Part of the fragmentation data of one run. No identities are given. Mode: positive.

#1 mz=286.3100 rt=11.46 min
mz[105.0742]=68, mz[133.1005]=62, mz[135.1155]=84
mz[141.1610]=86, mz[149.0961]=67, mz[186.0912]=82
mz[197.1344]=62, mz[220.1814]=63, mz[229.1781]=68
mz[233.9083]=57, mz[241.9541]=74, mz[256.1393]=61
mz[268.2880]=61, mz[286.3111]=1000

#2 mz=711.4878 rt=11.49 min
mz[156.1422]=122, mz[172.1169]=149, mz[176.9195]=84
mz[317.8995]=84, mz[318.8512]=91, mz[367.2391]=1000
mz[368.2398]=251, mz[379.0744]=81, mz[385.2565]=93
mz[537.9031]=101, mz[602.0251]=109, mz[602.9972]=79
mz[644.0096]=131, mz[711.4927]=80

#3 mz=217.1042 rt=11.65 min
mz[119.0828]=79, mz[131.0057]=81, mz[131.0900]=136
mz[134.9530]=113, mz[181.9822]=75, mz[191.0927]=68
mz[193.0013]=79, mz[193.0482]=59, mz[205.0874]=99
mz[205.1358]=104, mz[207.0816]=73, mz[212.1209]=95
mz[215.1373]=82, mz[217.1031]=1000

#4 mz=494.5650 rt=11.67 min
mz[173.0837]=127, mz[184.0743]=137, mz[194.1199]=135
mz[214.9185]=137, mz[243.2903]=110, mz[288.8593]=112
mz[353.2397]=94, mz[367.1959]=96, mz[367.8216]=96
mz[398.2274]=87, mz[407.2094]=104, mz[434.2005]=106
mz[447.1893]=102, mz[494.5647]=1000

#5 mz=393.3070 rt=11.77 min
mz[132.9835]=113, mz[169.0051]=120, mz[224.1744]=110
mz[226.2159]=263, mz[227.2179]=95, mz[283.2883]=94
mz[303.1882]=94, mz[321.2081]=140, mz[343.1926]=101
mz[350.0152]=94, mz[353.9619]=117, mz[355.9641]=112
mz[391.3390]=133, mz[393.3065]=1000

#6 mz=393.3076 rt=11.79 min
mz[112.0364]=98, mz[171.0344]=72, mz[205.0161]=67
mz[226.2154]=198, mz[227.2191]=142, mz[229.1239]=87
mz[270.1428]=79, mz[282.2777]=121, mz[317.1086]=70
mz[318.9933]=73, mz[343.7953]=80, mz[384.9401]=82
mz[385.3346]=75, mz[393.3071]=1000

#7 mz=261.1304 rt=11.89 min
mz[139.0175]=103, mz[147.1174]=107, mz[180.0088]=75
mz[189.1635]=83, mz[192.0513]=140, mz[222.1794]=75
mz[223.1886]=120, mz[236.1142]=103, mz[239.0652]=65
mz[243.9892]=85, mz[259.0876]=63, mz[259.1838]=118
mz[259.2827]=107, mz[261.1305]=1000

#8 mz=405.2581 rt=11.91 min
mz[125.0031]=69, mz[184.0665]=123, mz[337.2692]=1000
mz[338.2310]=80, mz[338.2731]=261, mz[339.2127]=57
mz[339.2735]=62, mz[368.3902]=94, mz[371.2491]=67
mz[385.3383]=62, mz[386.7343]=58, mz[389.2471]=57
mz[403.2549]=55, mz[403.3148]=72

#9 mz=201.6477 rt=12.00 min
mz[97.9909]=1000, mz[110.0963]=640, mz[113.9616]=741
mz[114.0976]=663, mz[120.9732]=697, mz[135.9444]=539
mz[158.9661]=618, mz[159.1131]=753, mz[167.0162]=607
mz[169.9897]=730, mz[171.0943]=753, mz[173.1099]=539
mz[176.9672]=517, mz[193.1433]=640

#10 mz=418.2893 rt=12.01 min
mz[149.0161]=128, mz[189.1253]=114, mz[213.0959]=119
mz[252.1261]=131, mz[348.2638]=107, mz[350.3029]=1000
mz[351.3084]=461, mz[369.2733]=124, mz[370.2033]=204
mz[386.3002]=181, mz[388.0977]=124, mz[399.7618]=126
mz[416.2022]=109, mz[416.3037]=107

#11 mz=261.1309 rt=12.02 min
mz[109.0983]=120, mz[137.1350]=103, mz[175.1452]=116
mz[182.9473]=105, mz[221.1542]=82, mz[223.0881]=111
mz[239.1054]=80, mz[241.1717]=80, mz[259.2799]=107
mz[261.1306]=1000

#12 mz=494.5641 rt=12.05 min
mz[135.1149]=44, mz[165.0647]=65, mz[242.2887]=53
mz[269.0743]=54, mz[290.9296]=49, mz[309.2479]=55
mz[337.2803]=41, mz[342.2289]=47, mz[350.3034]=77
mz[367.2797]=51, mz[385.2878]=46, mz[408.9018]=55
mz[437.2206]=43, mz[494.5646]=1000

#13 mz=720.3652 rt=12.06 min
mz[116.0512]=135, mz[172.1144]=767, mz[184.0701]=169
mz[204.0807]=238, mz[344.8294]=131, mz[350.3051]=500
mz[351.3098]=131, mz[391.3351]=169, mz[393.0565]=1000
mz[394.0574]=258, mz[395.0475]=306, mz[576.5471]=152
mz[577.5488]=194, mz[578.5463]=133

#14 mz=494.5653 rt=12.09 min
mz[135.0039]=51, mz[179.1395]=63, mz[184.8851]=58
mz[199.1010]=86, mz[242.2887]=51, mz[255.1434]=69
mz[325.2872]=56, mz[328.2949]=54, mz[438.1198]=56
mz[451.1878]=51, mz[459.3579]=41, mz[482.7981]=53
mz[491.4512]=42, mz[494.5652]=1000

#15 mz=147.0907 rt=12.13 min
mz[104.0120]=48, mz[105.9535]=107, mz[106.0034]=210
mz[106.0619]=108, mz[107.0747]=99, mz[120.0795]=90
mz[121.9667]=92, mz[122.0173]=85, mz[124.0149]=88
mz[133.9578]=88, mz[134.0968]=323, mz[135.1057]=1000
mz[147.0909]=88

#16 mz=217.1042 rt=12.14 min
mz[122.0591]=89, mz[133.9330]=56, mz[135.0908]=131
mz[160.0961]=43, mz[201.0997]=83, mz[217.1037]=1000

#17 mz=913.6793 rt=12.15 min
mz[116.0512]=91, mz[118.0448]=54, mz[172.1143]=464
mz[270.9717]=49, mz[383.2148]=1000, mz[384.2183]=205
mz[385.2126]=171, mz[398.7993]=52, mz[484.8905]=54
mz[553.2398]=91, mz[554.2603]=72, mz[575.8112]=52
mz[640.2070]=48, mz[644.0109]=59

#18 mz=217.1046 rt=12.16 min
mz[118.0707]=88, mz[173.0837]=77, mz[192.9985]=60
mz[196.1354]=102, mz[205.1302]=105, mz[217.1057]=1000

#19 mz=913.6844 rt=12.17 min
mz[116.0539]=105, mz[117.0544]=53, mz[156.1323]=55
mz[172.1149]=517, mz[174.1138]=63, mz[327.2176]=51
mz[382.3013]=52, mz[383.2157]=1000, mz[384.2205]=449
mz[385.2137]=117, mz[553.2543]=59, mz[553.4496]=67
mz[592.5505]=49, mz[649.9425]=57

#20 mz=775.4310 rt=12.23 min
mz[100.0738]=37, mz[155.0747]=26, mz[243.0738]=42
mz[262.9235]=24, mz[267.9492]=25, mz[399.2095]=1000
mz[399.3216]=23, mz[400.2130]=356, mz[401.2118]=159
mz[402.2077]=47, mz[402.3506]=27, mz[427.2613]=26
mz[771.5189]=32, mz[773.5118]=23

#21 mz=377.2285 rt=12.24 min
mz[130.1642]=103, mz[132.9055]=102, mz[156.1376]=1000
mz[158.1455]=91, mz[161.1303]=75, mz[239.9616]=77
mz[294.1906]=85, mz[339.2348]=75, mz[349.3304]=88
mz[356.1556]=92, mz[357.1404]=103, mz[365.1545]=78
mz[375.2397]=124, mz[377.2299]=380

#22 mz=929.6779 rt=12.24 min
mz[135.0028]=25, mz[156.1311]=24, mz[187.0808]=21
mz[278.9272]=21, mz[297.1267]=22, mz[399.2096]=1000
mz[400.1558]=25, mz[400.2153]=216, mz[401.2086]=117
mz[401.8176]=22, mz[402.2078]=50, mz[461.1938]=27
mz[553.2662]=22, mz[827.8723]=26

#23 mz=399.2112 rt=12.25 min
mz[150.0918]=20, mz[152.0665]=11, mz[156.1367]=23
mz[179.1281]=14, mz[184.0751]=12, mz[211.1279]=13
mz[243.0740]=25, mz[310.3086]=141, mz[310.3723]=11
mz[311.3152]=42, mz[368.1498]=11, mz[377.1564]=13
mz[377.9942]=15, mz[399.2100]=1000

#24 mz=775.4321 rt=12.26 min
mz[184.0728]=52, mz[185.0828]=53, mz[200.9493]=62
mz[296.9175]=59, mz[366.8946]=51, mz[399.2095]=1000
mz[399.6512]=61, mz[400.2137]=300, mz[401.2100]=196
mz[451.2343]=57, mz[568.8649]=50, mz[571.1551]=51
mz[620.8926]=52, mz[771.5357]=57

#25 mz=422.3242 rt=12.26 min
mz[113.0193]=125, mz[132.0968]=154, mz[140.0096]=133
mz[146.9775]=162, mz[147.1200]=129, mz[248.8660]=135
mz[295.1951]=193, mz[310.3133]=195, mz[357.1404]=137
mz[365.1469]=156, mz[365.1736]=133, mz[372.1089]=143
mz[385.6590]=127, mz[422.3260]=1000

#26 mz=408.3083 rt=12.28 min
mz[164.1065]=182, mz[178.1220]=165, mz[184.0717]=175
mz[192.1330]=152, mz[206.1494]=218, mz[220.1670]=134
mz[221.1741]=599, mz[236.1652]=242, mz[249.1691]=176
mz[250.1765]=1000, mz[264.2647]=517, mz[266.1718]=312
mz[362.2979]=186, mz[406.2895]=242

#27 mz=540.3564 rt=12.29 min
mz[107.9684]=154, mz[135.0020]=129, mz[298.9065]=117
mz[312.9407]=131, mz[322.2506]=124, mz[401.2236]=106
mz[407.3219]=110, mz[417.2383]=131, mz[512.1179]=124
mz[521.3650]=126, mz[523.5029]=122, mz[537.5683]=106
mz[538.5394]=126, mz[540.3562]=1000

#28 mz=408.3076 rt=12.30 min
mz[150.0893]=174, mz[164.1025]=112, mz[178.1192]=167
mz[184.0742]=352, mz[192.1408]=118, mz[221.1735]=587
mz[222.1759]=152, mz[236.1620]=275, mz[250.1779]=1000
mz[251.1808]=353, mz[264.2696]=283, mz[266.1686]=402
mz[362.3007]=183, mz[406.2930]=356

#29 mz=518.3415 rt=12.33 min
mz[134.9993]=126, mz[185.8905]=93, mz[243.1631]=158
mz[268.9308]=84, mz[283.2549]=90, mz[330.2161]=101
mz[364.9379]=95, mz[398.3267]=90, mz[459.3282]=104
mz[479.3455]=86, mz[515.3465]=97, mz[515.3812]=253
mz[515.8568]=92, mz[518.3395]=1000

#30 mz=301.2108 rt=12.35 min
mz[112.0828]=134, mz[154.0900]=70, mz[180.1345]=109
mz[184.8934]=90, mz[186.9558]=102, mz[239.2347]=92
mz[240.2401]=95, mz[257.2425]=100, mz[258.2515]=466
mz[259.2513]=88, mz[276.2317]=71, mz[276.2548]=83
mz[283.2617]=88, mz[301.2083]=1000

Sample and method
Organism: Streptococcus sp. C150
Mass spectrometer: maXis
Material: biofilm extract
Study: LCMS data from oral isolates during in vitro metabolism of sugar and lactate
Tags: oral bacteria
MassIVE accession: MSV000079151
